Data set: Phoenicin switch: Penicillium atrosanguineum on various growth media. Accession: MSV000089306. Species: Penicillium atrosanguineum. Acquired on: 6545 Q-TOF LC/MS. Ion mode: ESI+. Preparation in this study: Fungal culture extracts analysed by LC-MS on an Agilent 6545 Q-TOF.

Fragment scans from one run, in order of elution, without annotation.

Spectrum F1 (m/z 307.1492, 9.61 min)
      Peak    peak_mz  intensity
         1   175.0385         17
         2   187.0365          8
         3   271.1328         22
         4   289.1430        100

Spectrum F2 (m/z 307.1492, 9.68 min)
      Peak    peak_mz  intensity
         1   175.0380         13
         2   189.0561          4
         3   271.1310         12
         4   289.1425        100

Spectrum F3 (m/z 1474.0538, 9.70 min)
      Peak    peak_mz  intensity
         1   748.5318         91
         2   749.5316          9
         3  1474.0753        100

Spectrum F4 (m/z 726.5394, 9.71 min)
      Peak    peak_mz  intensity
         1   252.2323         11
         2   259.2415         13
         3   276.2668         21
         4   348.2885          4
         5   366.2976         12
         6   498.4694          4
         7   510.4660         26
         8   528.4767         57
         9   530.4911          6
        10   546.4870         86
        11   708.5406        100
        12   709.5435          7

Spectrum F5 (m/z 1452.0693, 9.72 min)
      Peak    peak_mz  intensity
         1   175.1449          5
         2   546.4813         11
         3   564.4928          6
         4   708.5394         36
         5   726.5501        100
         6   727.5537          6
         7  1452.0858         33

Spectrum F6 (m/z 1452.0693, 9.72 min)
      Peak    peak_mz  intensity
         1   546.4860         18
         2   564.4944         11
         3   708.5379        100
         4   709.5436          5
         5   726.5492         63
         6   727.5516          5

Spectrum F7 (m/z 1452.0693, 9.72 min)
      Peak    peak_mz  intensity
         1   276.2662          4
         2   366.2951          8
         3   528.4753         18
         4   546.4860         60
         5   708.5391        100

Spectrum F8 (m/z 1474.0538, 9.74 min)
      Peak    peak_mz  intensity
         1   748.5319         90
         2   749.5433          5
         3  1474.0741        100

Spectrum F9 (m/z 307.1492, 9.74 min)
      Peak    peak_mz  intensity
         1   175.0399         12
         2   187.0362          7
         3   201.0558          4
         4   271.1325         15
         5   289.1430        100
         6   290.1441          4

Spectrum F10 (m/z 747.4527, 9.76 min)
      Peak    peak_mz  intensity
         1   326.1173          7
         2   506.3157         15
         3   715.4376         18
         4   729.4529        100
         5   729.5897          6
         6   730.5328         19
         7   745.8671          8

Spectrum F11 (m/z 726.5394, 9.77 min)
      Peak    peak_mz  intensity
         1   252.2332         17
         2   259.2413         13
         3   276.2680         20
         4   294.2794          5
         5   308.2567          4
         6   312.2504          4
         7   348.2859          7
         8   366.2997         16
         9   482.4701          5
        10   510.4658         22
        11   516.4733          6
        12   528.4768         62
        13   529.4791          4
        14   530.4907         12
        15   546.4857         81
        16   547.4893          4
        17   708.5397        100
        18   709.5429          7

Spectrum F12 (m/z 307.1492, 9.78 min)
      Peak    peak_mz  intensity
         1    55.0550          8
         2   115.0531          4
         3   175.0379         19
         4   187.0406          9
         5   189.0549         16
         6   271.1312         12
         7   289.1434        100
